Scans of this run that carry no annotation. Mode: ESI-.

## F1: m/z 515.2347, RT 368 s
#Ion m/z	rel_int
61.9887	100
131.0893	4
154.0608	4
173.0900	51

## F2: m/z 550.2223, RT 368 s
#Ion m/z	rel_int
61.9887	23
89.0218	10
131.0796	5
173.0882	10
179.0588	5
195.0539	5
208.0827	100

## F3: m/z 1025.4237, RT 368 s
#Ion m/z	rel_int
187.1112	43
208.0888	100
216.0533	43
376.0916	43
417.1631	43
491.9430	43
515.1574	43
548.5474	43
550.2141	43
641.0774	43
648.2170	43
649.2120	43
656.1051	43
657.2142	43
682.1608	43
683.1668	43
725.1405	43
737.1099	43
746.4295	43
756.0975	43
758.9984	43
765.8238	43
768.1200	50
778.8954	43
817.2307	43
851.1650	43
876.3041	43
888.0956	43
905.1249	43
905.2814	43
920.4264	43
925.7762	43
925.9644	43
927.1022	43
981.4612	50
1022.0681	50

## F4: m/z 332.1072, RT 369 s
#Ion m/z	rel_int
61.9888	6
79.9648	6
87.0075	6
122.0709	6
124.0069	12
156.0629	9
166.0598	12
183.0298	6
200.0494	100

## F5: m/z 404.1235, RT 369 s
#Ion m/z	rel_int
61.9888	100

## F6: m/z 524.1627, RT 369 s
#Ion m/z	rel_int
124.0132	3
182.0217	100

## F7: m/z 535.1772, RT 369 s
#Ion m/z	rel_int
72.9923	4
103.0030	4
113.0238	8
131.0316	6
182.0198	3
193.0340	100

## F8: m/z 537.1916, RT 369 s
#Ion m/z	rel_int
193.0379	4
195.0483	100

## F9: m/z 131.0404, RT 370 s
#Ion m/z	rel_int
41.0011	100
42.0006	43
58.0278	50
69.0326	100
87.0468	100

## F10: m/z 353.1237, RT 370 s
#Ion m/z	rel_int
59.0136	100
61.9866	43
72.9911	43
80.9164	43
83.0118	50
85.0225	43
86.0193	43
100.0437	43
101.0229	43
107.0133	43
108.0100	100
109.9877	43
114.0810	43
115.0030	43
123.0089	43
124.0147	43
127.0408	43
128.0359	43
143.0360	50
145.0633	43
155.0446	43
159.0049	43
165.0689	43
167.0882	43
169.0540	43
171.0239	43
173.0570	43
175.0575	43
188.9614	43
191.0612	43
195.0503	43
205.0715	43
209.0917	43
216.0599	43
220.1066	43
224.9997	43

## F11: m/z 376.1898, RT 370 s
#Ion m/z	rel_int
43.0203	29
59.0147	33
61.9899	100
72.9947	29
87.0075	33
96.0447	29
100.0268	29
110.0172	29
115.0181	29
125.0608	29
128.0407	29
130.9994	29
142.0511	29
143.0730	33
150.9926	29
186.1228	29
187.0576	29
193.0360	29
196.0742	29
199.9480	29
200.0494	33
202.1039	29
202.2558	29
213.0894	29
216.0330	29
225.9387	29
231.9669	29
236.1701	29
240.1475	29
243.0921	29
258.1496	29
269.1566	29
285.0388	29
300.1162	29
302.1159	29
308.1077	29

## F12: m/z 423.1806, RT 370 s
#Ion m/z	rel_int
59.0169	15
61.9921	8
71.0117	15
73.0295	8
80.9152	23
87.0075	63
89.0220	15
98.0660	8
99.0118	8
100.0380	49
101.0229	15
115.0392	8
124.0413	8
126.0528	8
138.9661	15
140.0716	8
141.0146	15
142.0478	39
143.0276	8
161.0511	8
172.0638	15
190.0699	100
198.0291	7
221.0667	23
223.1359	7
224.9428	7
228.9376	7
236.0988	7
240.9932	7
243.0439	15
247.0851	7
260.0814	23
280.9042	8
303.0839	8
340.9861	8
405.1419	15

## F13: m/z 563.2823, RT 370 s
#Ion m/z	rel_int
87.0140	10
129.0987	5
165.0382	5
170.0403	15
173.0884	10
179.0553	5
193.0340	10
203.1020	100
216.9966	5
221.0061	5
225.0629	5
229.1120	10
232.9975	5
263.0132	5
315.1056	10
322.9645	4
328.1549	4
333.1917	4
341.1081	5
358.1127	4
359.1373	25
363.2262	4
373.1275	4
375.0083	4
377.1531	10
383.0601	15
384.1996	4
389.1488	4
399.0075	5
403.1474	4
403.3195	4
405.9626	4
443.0765	5
483.1377	5
489.2606	5
519.2746	5

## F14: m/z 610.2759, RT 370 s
#Ion m/z	rel_int
87.0114	4
130.0537	10
204.0866	29
377.1504	100
447.1502	40
592.2285	8

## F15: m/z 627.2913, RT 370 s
#Ion m/z	rel_int
58.0268	10
59.0126	19
61.9910	10
82.0327	8
89.0286	19
141.0162	8
142.0561	10
175.0203	10
204.0886	10
225.1030	10
278.1225	29
285.1432	19
350.1186	10
377.1531	79
418.1804	10
424.1705	57
442.1747	10
447.1591	39
448.1879	8
449.1881	8
453.6698	8
455.1047	8
460.1883	8
462.9872	8
472.2740	8
480.1861	8
485.0949	8
487.0747	8
488.2292	8
489.1425	8
491.2240	8
502.2172	8
507.0884	8
539.2471	10
592.2319	29
610.2427	100

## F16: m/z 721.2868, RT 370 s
#Ion m/z	rel_int
61.9888	100
89.0273	14
113.0208	14
125.0105	14
142.0494	14
145.0498	14
174.0882	14
195.0503	16
232.0225	14
245.1208	14
275.0235	14
285.0933	14
289.0338	14
306.0613	16
311.1270	14
317.0044	14
317.1545	14
325.1072	14
331.1146	14
334.1466	14
378.1581	14
379.1316	33
413.2093	14
423.0656	14
424.1705	33
484.1947	14
493.0478	14
511.0486	14
546.3222	14
549.3582	14
563.0157	33
564.2402	14
582.0946	14
598.1940	14
600.9710	14
627.2696	16

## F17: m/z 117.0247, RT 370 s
#Ion m/z	rel_int
55.0202	5
73.0308	100
99.0119	4
99.9271	3

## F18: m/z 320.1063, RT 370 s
#Ion m/z	rel_int
61.9877	100
74.0237	8
128.0344	22
135.0530	5
143.0445	30
146.0417	5
155.0797	5
167.0501	5
179.0460	5
210.0826	8
257.1504	5

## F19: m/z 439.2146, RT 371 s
#Ion m/z	rel_int
61.9866	50
96.9531	50
101.0216	50
112.0325	50
113.0239	50
114.0211	50
119.0314	50
120.0039	50
154.0471	100
184.1095	50
227.1085	100
255.1105	50
257.1234	43
257.9601	43
260.0725	43
265.1165	50
266.1725	43
274.9118	43
275.1029	43
279.0280	43
280.1324	43
284.1475	43
285.1196	50
292.1050	43
298.9004	43
307.0407	43
317.1321	43
318.0738	50
355.1353	43
360.0862	43
361.1190	50
364.1725	50
382.1614	50
395.1600	50
421.1949	50
421.3131	50

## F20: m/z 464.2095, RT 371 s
#Ion m/z	rel_int
61.9910	50
71.0117	43
72.9911	43
74.0237	50
117.0116	43
119.0329	43
122.9685	43
123.9991	50
130.0538	43
132.0422	43
154.0384	43
159.0210	43
162.0389	43
200.0495	50
212.1080	100
256.0811	100
260.1223	43
261.0706	43
274.9561	43
282.1140	43
284.1238	50
286.1123	43
294.0658	43
297.9172	43
300.0093	43
305.1426	43
308.1449	43
322.0587	43
325.1884	43
337.0843	43
343.0212	43
349.1570	43
350.0872	43
356.9995	43
357.2438	43
420.1774	100

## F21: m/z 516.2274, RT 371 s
#Ion m/z	rel_int
56.8955	3
61.9866	67
63.9975	3
73.0296	3
87.0101	3
89.0286	3
101.0230	3
111.0026	3
113.0194	3
119.0360	3
130.0185	3
131.0831	25
137.9278	3
143.0276	3
161.0458	10
173.0848	3
174.0865	100
179.0629	7
190.0661	3
196.0133	3
198.0371	3
221.0606	7
257.1076	3
263.0749	3
281.0740	3
454.3377	3
456.1458	3

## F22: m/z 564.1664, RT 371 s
#Ion m/z	rel_int
61.9866	100
124.0101	18
131.0815	9
144.0429	9
173.0904	9
174.0920	9
177.0396	9
179.0404	9
193.0244	9
203.0961	9
204.0847	9
290.1341	9
315.1158	9
360.1396	18
372.0914	8
383.0548	8
384.0538	9
385.1838	8
389.1629	8
394.0434	8
398.2557	8
400.0104	9
405.1139	8
422.0490	8
423.0890	8
424.0810	8
437.1715	8
438.1652	8
439.6785	8
443.2217	8
456.1728	8
458.0717	8
462.0082	8
463.8465	8
520.1911	9
546.2042	9

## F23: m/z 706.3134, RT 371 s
#Ion m/z	rel_int
110.0261	12
112.0400	54
124.0038	12
131.0477	12
132.0357	12
145.0312	14
154.0471	41
156.0261	41
169.0413	14
193.0244	27
197.0555	41
257.0625	14
316.1494	27
359.1402	14
364.0491	14
448.1822	14
464.0403	12
493.2228	12
501.1976	12
502.0978	12
503.1564	12
526.2343	12
534.2530	12
535.2539	12
545.1964	14
560.4148	12
564.0635	14
564.2939	12
576.3082	12
586.0720	14
590.1957	12
591.1793	12
605.2335	100
619.0541	12
632.0516	12
688.2612	41

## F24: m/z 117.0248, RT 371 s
#Ion m/z	rel_int
55.0212	6
73.0296	100
99.0091	3
99.9271	5

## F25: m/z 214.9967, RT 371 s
#Ion m/z	rel_int
59.0137	100
61.9866	43
67.0217	43
72.9587	43
79.0164	43
81.0303	43
85.0265	43
99.0454	43
100.0760	43
110.0232	43
112.9835	43
115.0031	43
117.0161	43
119.0528	43
122.0399	43
135.0416	43
136.9278	43
139.0043	43
147.0982	43
155.0219	50
155.9910	50
166.9684	50
168.9755	50
169.9542	43
170.9983	100
171.1618	50
173.0331	43
186.9885	43
187.9641	43
197.0456	43

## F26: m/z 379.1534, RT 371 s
#Ion m/z	rel_int
41.0047	43
59.0126	43
61.9811	50
71.0129	100
74.0334	50
83.0132	50
85.0278	43
87.0101	43
89.0260	100
91.0971	43
96.0200	43
97.0251	50
99.0496	43
127.0314	50
131.0574	50
143.0344	50
156.9913	50
167.0883	100
182.9995	50
200.0396	43
210.0928	43
211.1145	43
212.0344	43
214.9892	100
218.0019	43
221.0606	43
226.9835	50
258.9225	43
259.0853	43
259.9048	43
260.9911	43
262.1821	43
265.0525	43
270.8910	43
296.9817	50
335.1159	100

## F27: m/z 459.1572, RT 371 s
#Ion m/z	rel_int
73.0296	13
99.0091	5
117.0177	100

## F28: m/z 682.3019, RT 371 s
#Ion m/z	rel_int
118.0521	43
167.0774	50
178.0583	43
183.0908	43
193.0419	50
194.0312	43
203.0000	43
220.0213	43
229.0568	43
266.1151	43
312.1641	50
333.1380	100
340.0579	50
389.1601	50
417.1438	50
464.2280	43
479.1738	43
485.0828	43
490.0601	43
494.1907	43
498.2760	43
508.1968	43
539.9982	43
540.1027	43
559.2211	43
560.2053	43
562.0795	43
562.1994	43
566.1415	43
578.2699	43
591.9963	43
593.9297	43
599.1537	43
602.2294	43
604.1553	43
610.3749	43

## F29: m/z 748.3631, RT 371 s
#Ion m/z	rel_int
123.0448	17
141.0180	20
157.0406	17
160.0380	17
169.0632	17
170.0440	100
177.0340	17
183.0718	17
193.0400	17
209.0918	17
214.0527	17
227.1169	17
245.1848	17
252.2813	17
253.0408	20
284.1025	17
292.0930	20
302.0550	17
315.1282	40
455.2458	17
485.0642	17
494.2001	17
526.9695	17
547.2458	17
560.0157	17
562.2494	17
572.9563	17
579.3112	17
582.1050	20
589.0901	17
589.2265	20
603.2437	17
627.9987	17
637.3552	17
682.2869	20
688.0327	20

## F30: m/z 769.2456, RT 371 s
#Ion m/z	rel_int
61.9855	86
131.0332	86
170.0440	100
205.0575	86
218.0040	86
226.0592	86
244.0836	86
267.0651	86
314.9661	86
316.1394	86
325.0440	86
331.0304	86
347.1013	86
357.9215	86
406.0875	86
427.0874	100
440.0646	86
470.9955	86
508.0606	86
544.9373	86
575.4684	86
586.9908	86
588.9570	86
603.2507	86
611.0869	86
614.1860	86
623.0149	86
635.1397	86
644.1281	86
649.1274	86
654.3402	86
660.9929	86
663.1842	86
672.0075	86
706.9828	100
748.2635	100

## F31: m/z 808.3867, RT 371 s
#Ion m/z	rel_int
106.9872	43
124.0038	43
125.9976	43
133.0112	43
142.9890	43
148.0098	43
193.0361	43
220.9979	43
254.1149	43
278.0781	100
298.1380	43
313.0014	43
342.0979	43
367.1014	43
465.1792	100
602.2122	50
626.1301	43
640.1895	43
649.1954	43
653.5532	43
658.2751	43
681.2815	43
687.0414	43
688.0068	43
688.2170	43
693.3029	43
695.2617	43
703.1506	43
704.2205	43
709.1330	43
709.3688	43
718.0826	43
729.9597	43
736.1768	43
742.2902	43
769.1968	100

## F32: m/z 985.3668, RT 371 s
#Ion m/z	rel_int
104.0425	43
266.0716	43
305.0027	43
317.0996	43
341.1161	43
353.0779	43
423.1265	43
466.1071	43
469.0852	43
485.0611	50
513.2719	43
533.0875	43
554.1481	43
555.0384	43
585.3101	43
625.0299	43
636.6032	43
650.1733	43
691.2138	43
805.1608	43
808.1982	43
808.3620	50
808.5099	43
812.4025	43
813.2559	43
825.1414	43
837.8900	43
842.0483	43
863.1475	43
865.0353	43
867.1859	43
869.2978	43
896.0470	43
925.1753	50
927.8616	100
967.3643	50

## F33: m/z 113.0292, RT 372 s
#Ion m/z	rel_int
43.0185	43
53.0011	43
68.9988	43
95.9470	100

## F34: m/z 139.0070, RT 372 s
#Ion m/z	rel_int
59.0158	100
65.0348	21
66.0325	25
67.0366	21
76.9687	25
78.9764	25
79.9648	25
80.0855	21
94.0336	25
95.0379	50
96.9600	25

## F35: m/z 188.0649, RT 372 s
#Ion m/z	rel_int
56.0138	43
58.0311	50
59.0180	50
67.0389	43
72.0087	43
84.0535	43
98.0271	50
99.9284	50
100.0774	43
102.0553	100
128.0343	100

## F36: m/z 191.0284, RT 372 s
#Ion m/z	rel_int
41.0047	50
44.9975	100
55.0181	100
59.0115	100
61.9910	43
62.9908	43
69.0023	43
71.0152	100
72.9947	100
75.0269	43
83.0118	43
85.0277	43
87.0075	100
91.0206	43
101.0215	43
116.0725	43
119.0160	43
120.0177	43
127.0424	43
129.0524	43
148.9755	43
170.0879	43

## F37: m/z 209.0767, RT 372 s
#Ion m/z	rel_int
59.0158	100
61.9844	50
71.0129	43
79.9648	43
80.9683	43
84.9552	43
87.0088	43
93.0049	43
111.0100	43
121.0282	50
124.0053	50
142.9990	43
147.0146	43
148.9686	50
165.0779	43
177.0676	43
190.9563	43

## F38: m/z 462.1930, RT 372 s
#Ion m/z	rel_int
59.0136	29
61.9888	100
71.0093	33
72.9959	33
79.0226	29
89.0193	33
96.0268	29
100.9862	67
101.9871	33
105.9938	29
112.0384	29
113.0268	33
115.0015	33
117.9269	33
119.0236	33
119.9761	33
124.0006	33
128.0295	33
133.0095	67
142.0394	29
154.0470	29
183.0793	33
195.0856	33
216.0454	100
234.0584	100
259.0196	100
272.0879	33
273.0438	29
274.0479	29
281.9793	29
288.1028	33
289.1318	29
296.1151	29
306.0785	33
390.1530	33
418.1689	33

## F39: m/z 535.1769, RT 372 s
#Ion m/z	rel_int
59.0126	3
72.9923	5
89.0246	4
113.0238	7
131.0299	4
193.0321	100

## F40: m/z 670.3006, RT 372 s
#Ion m/z	rel_int
73.0295	25
133.0209	25
193.0399	100
264.0992	25
306.0515	25
327.1705	25
328.0989	25
350.0108	25
403.1248	21
406.9996	21
421.1514	21
437.1713	100
438.1414	21
440.1145	21
453.0803	21
461.2048	21
461.9687	21
462.1620	21
464.0491	21
467.2089	21
487.4811	21
494.1561	21
494.9906	21
496.1356	21
507.1643	75
516.1921	25
520.2101	50
524.2565	21
525.1836	21
528.0311	21
534.1520	21
535.1464	21
540.2265	21
550.0699	21
572.2465	50
652.2422	25

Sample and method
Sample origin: Haliotis discus hannai
Mass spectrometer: ABI Sciex 5600 TripleTOF
Study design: Juvenile Pacific abalone were acclimated at 10 °C or 30 °C for 62 days, then exposed to acute 31 °C heat stress. Hepatopancreas metabolomes were compared before and after heat exposure to study metabolic adaptation to heat.
This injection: treatment: 31 °C acute heat for 3 hours; method: negative ion mode, HILIC; material: hepatopancreas; acclimation: 30 °C for 62 days; chromatography: HILIC; Acquity UPLC BEH Amide (100 x 2.1mm, 1.7µm)
Project: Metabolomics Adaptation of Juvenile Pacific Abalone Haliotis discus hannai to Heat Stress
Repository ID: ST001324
